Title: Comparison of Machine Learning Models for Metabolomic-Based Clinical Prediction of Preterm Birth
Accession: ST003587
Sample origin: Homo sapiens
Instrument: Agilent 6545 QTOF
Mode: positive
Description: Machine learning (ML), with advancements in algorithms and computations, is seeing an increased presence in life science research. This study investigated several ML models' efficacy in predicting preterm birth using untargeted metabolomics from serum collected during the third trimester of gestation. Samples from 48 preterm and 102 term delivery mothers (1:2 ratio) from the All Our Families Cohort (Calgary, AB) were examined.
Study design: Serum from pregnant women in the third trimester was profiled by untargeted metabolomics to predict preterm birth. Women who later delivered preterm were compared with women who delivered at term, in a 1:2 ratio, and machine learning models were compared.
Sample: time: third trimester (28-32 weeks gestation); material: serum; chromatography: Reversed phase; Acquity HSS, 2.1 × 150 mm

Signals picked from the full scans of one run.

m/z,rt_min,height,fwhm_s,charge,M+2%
534.838,9.87,2.0e3,13,-,-
673.421,9.87,8.0e2,13,-,-
339.178,9.88,9.0e2,5,-,-
508.337,9.88,7.8e2,5,-,-
515.312,9.89,7.4e2,5,2,-
371.218,9.90,9.6e2,4,-,-
297.145,9.90,8.8e2,7,-,-
603.297,9.90,6.7e2,4,-,-
271.187,9.91,3.1e3,4,1,-
339.213,9.91,1.4e3,4,1,-
397.233,9.91,8.1e2,4,-,-
357.202,9.92,3.6e3,5,1,-
434.224,9.92,1.0e3,3,-,-
510.346,9.92,9.6e2,12,2,-
580.290,9.92,6.8e2,6,-,-
512.323,9.95,4.7e3,13,2,-
373.235,9.95,3.7e3,5,1,-
509.845,9.95,1.4e3,13,-,-
317.207,9.95,1.4e3,11,-,-
651.409,9.95,1.1e3,14,-,-
315.192,9.96,1.1e3,10,-,-
292.654,9.96,9.4e2,4,2,-
489.338,9.97,3.6e3,8,1,-
546.354,9.97,3.6e3,4,1,-
125.986,9.97,2.0e3,19,-,-
568.335,9.97,1.1e3,5,1,-
101.950,9.97,1.0e3,18,-,-
325.199,9.98,4.6e3,4,1,-
276.158,9.98,2.6e3,3,-,-
299.161,9.98,1.9e3,4,-,-
142.976,9.98,9.1e2,19,-,-
718.528,9.98,7.4e2,11,1,-
370.257,9.98,2.2e3,4,1,-
629.396,9.99,1.7e3,11,-,-
343.186,9.99,1.1e3,5,-,-
487.832,9.99,1.5e3,10,-,-
412.305,9.99,1.1e3,5,-,-
348.132,9.99,9.1e2,3,-,-
570.354,10.00,1.0e3,4,1,-
651.910,10.00,7.4e2,11,-,-
384.272,10.00,6.9e2,4,-,-
423.197,10.01,2.3e3,7,1,-
488.333,10.01,9.4e2,11,-,-
319.187,10.01,7.6e2,5,-,-
437.210,10.03,9.2e2,4,-,-
325.176,10.03,6.8e2,4,-,-
476.273,10.03,4.5e3,4,1,-
331.187,10.03,3.8e3,5,1,-
246.623,10.03,2.5e3,4,2,-
495.291,10.03,1.0e3,4,1,-
373.197,10.03,7.9e2,5,-,-
629.898,10.04,1.0e3,11,2,-
305.207,10.04,8.1e2,16,-,-
479.318,10.04,6.7e2,11,-,-
269.208,10.04,1.9e3,6,-,-
235.167,10.04,8.1e2,5,-,-
313.234,10.05,8.7e2,8,-,-
84.960,10.06,1.0e3,20,-,-
429.141,10.06,7.5e2,3,-,-
468.297,10.07,5.8e3,13,2,-
465.818,10.07,1.5e3,14,2,-
523.249,10.07,1.4e3,10,-,-
327.192,10.07,1.1e3,9,-,-
674.502,10.07,7.9e2,11,-,-
349.161,10.07,7.4e2,3,-,-
329.207,10.07,5.3e3,3,1,-
343.223,10.07,3.9e3,6,1,-
331.224,10.07,2.5e3,4,1,-
607.383,10.07,2.3e3,12,2,-
371.218,10.08,5.6e3,2,1,-
680.462,10.08,2.0e3,10,1,-
539.317,10.08,5.1e3,6,-,-
140.068,10.08,1.7e3,2,-,-
467.259,10.08,1.7e3,7,1,-
457.305,10.08,8.0e2,11,-,-
618.244,10.09,7.2e2,7,-,-
604.905,10.09,7.1e2,13,-,-
603.297,10.09,2.4e3,7,-,-
884.559,10.09,8.0e2,3,1,-
597.280,10.10,1.0e3,8,-,-
296.145,10.10,1.0e3,7,2,-
104.106,10.11,5.7e3,7,-,-
586.307,10.11,4.6e3,5,-,-
762.978,10.11,2.6e3,3,2,-
298.144,10.11,1.5e3,7,2,-
913.604,10.11,1.1e3,6,1,-
526.302,10.11,1.1e3,5,2,-
808.474,10.11,8.6e2,4,2,-
459.246,10.11,6.7e2,5,-,-
765.986,10.12,5.7e3,4,2,-
534.292,10.12,1.4e3,5,1,20
297.146,10.12,2.9e3,7,2,-
524.298,10.12,2.4e3,5,2,-
522.795,10.12,1.1e3,4,2,-
276.633,10.12,1.1e3,7,-,-
580.290,10.13,1.8e3,7,-,-
790.993,10.13,1.1e3,4,2,-
445.311,10.13,1.1e3,8,-,-
587.310,10.13,9.4e2,6,-,-
595.255,10.13,7.6e2,7,-,-
540.318,10.14,2.2e3,5,2,-
295.642,10.14,1.3e3,6,-,-
214.216,10.14,9.4e2,5,-,-
292.654,10.15,2.6e3,7,2,-
298.176,10.16,1.2e3,4,-,-
307.166,10.16,7.3e2,5,-,-
312.228,10.17,2.3e3,4,-,-
555.317,10.17,6.9e2,2,-,-
98.984,10.17,3.1e3,4,-,-
585.370,10.17,2.6e3,14,2,-
140.068,10.18,1.6e3,4,-,-
447.272,10.18,2.9e3,5,1,-
869.578,10.18,1.4e3,11,1,-
636.435,10.19,1.5e3,11,-,-
373.197,10.19,1.3e3,4,-,-
582.891,10.19,9.1e2,12,2,-
605.327,10.19,8.1e2,3,1,-
446.785,10.20,2.4e3,11,-,-
435.292,10.20,7.1e2,10,-,-
525.265,10.21,7.8e2,8,-,-
365.192,10.21,3.6e3,5,1,-
443.806,10.21,1.4e3,11,-,-
377.192,10.21,1.1e3,6,-,-
691.452,10.23,2.3e3,3,1,-
630.476,10.23,7.1e2,11,-,-
280.654,10.23,1.8e3,5,2,-
444.308,10.23,6.7e2,12,-,-
623.302,10.24,2.8e3,4,1,-
560.879,10.24,1.2e3,12,-,-
285.220,10.24,7.3e2,4,-,-
303.230,10.24,5.0e3,7,1,-
544.336,10.24,2.7e3,5,1,-
359.197,10.24,1.8e3,5,1,-
319.223,10.25,2.1e3,7,1,-
651.456,10.25,7.9e2,4,1,-
200.611,10.25,6.8e2,4,-,-
563.357,10.25,3.5e3,13,2,-
359.217,10.28,8.8e2,11,-,-
140.951,10.28,8.0e2,59,-,-
561.381,10.28,7.6e2,12,-,-
680.431,10.29,8.3e2,12,-,-
388.242,10.29,7.1e2,4,-,-
410.288,10.29,2.7e3,7,1,-
611.301,10.29,8.4e2,6,-,-
382.257,10.30,1.8e3,5,1,-
421.793,10.30,1.2e3,11,-,-
91.007,10.30,8.9e2,99,-,-
425.274,10.30,7.3e2,11,-,-
204.138,10.30,4.6e3,4,1,-
332.227,10.30,1.5e3,10,1,-
709.467,10.30,8.7e2,4,-,-
539.367,10.30,8.1e2,12,2,-
219.174,10.30,7.5e2,4,-,-
826.555,10.31,8.3e2,11,-,-
372.272,10.31,9.8e2,4,-,-
214.216,10.31,8.6e2,4,-,-
424.271,10.32,5.0e3,12,2,-
349.197,10.32,4.0e3,3,1,-
338.267,10.32,1.9e3,4,1,-
427.244,10.32,8.6e2,6,-,-
825.552,10.33,2.2e3,11,-,-
293.207,10.33,1.3e3,9,-,-
541.343,10.34,4.3e3,14,2,-
665.442,10.34,1.4e3,4,1,-
502.288,10.34,1.6e3,3,1,-
265.178,10.34,7.0e2,5,-,-
480.306,10.35,5.5e3,4,1,-
538.866,10.35,1.5e3,12,-,-
186.577,10.35,7.2e2,4,-,-
591.406,10.35,3.9e3,9,1,-
621.416,10.35,2.6e3,4,1,-
259.631,10.35,1.0e3,4,-,-
405.222,10.36,1.7e3,4,1,-
235.169,10.36,4.8e3,4,1,-
178.088,10.36,1.0e3,3,-,-
517.354,10.37,8.9e2,13,-,-
333.166,10.37,8.0e2,3,-,-
658.417,10.38,1.1e3,13,2,-
309.205,10.38,3.0e3,4,1,-
438.296,10.38,1.2e3,4,1,-
194.593,10.38,9.7e2,4,-,-
572.435,10.38,9.6e2,4,1,-
277.213,10.38,9.3e2,10,-,-
240.232,10.38,8.4e2,3,-,-
577.391,10.39,4.1e3,3,1,-
331.187,10.39,1.4e3,3,-,-
249.183,10.40,1.5e3,4,1,-
263.197,10.40,1.2e3,16,-,-
519.832,10.40,2.4e3,13,-,-
528.408,10.41,1.3e3,4,1,-
294.139,10.41,8.3e2,4,-,-
285.152,10.41,3.6e3,4,2,-
577.405,10.41,2.8e3,2,-,-
513.340,10.41,2.4e3,3,1,-
569.298,10.41,1.6e3,3,1,-
285.203,10.41,1.6e3,4,-,-
575.315,10.41,1.3e3,3,1,-
365.134,10.41,8.3e2,3,-,-
516.853,10.42,1.5e3,13,-,-
484.383,10.42,1.7e3,4,1,-
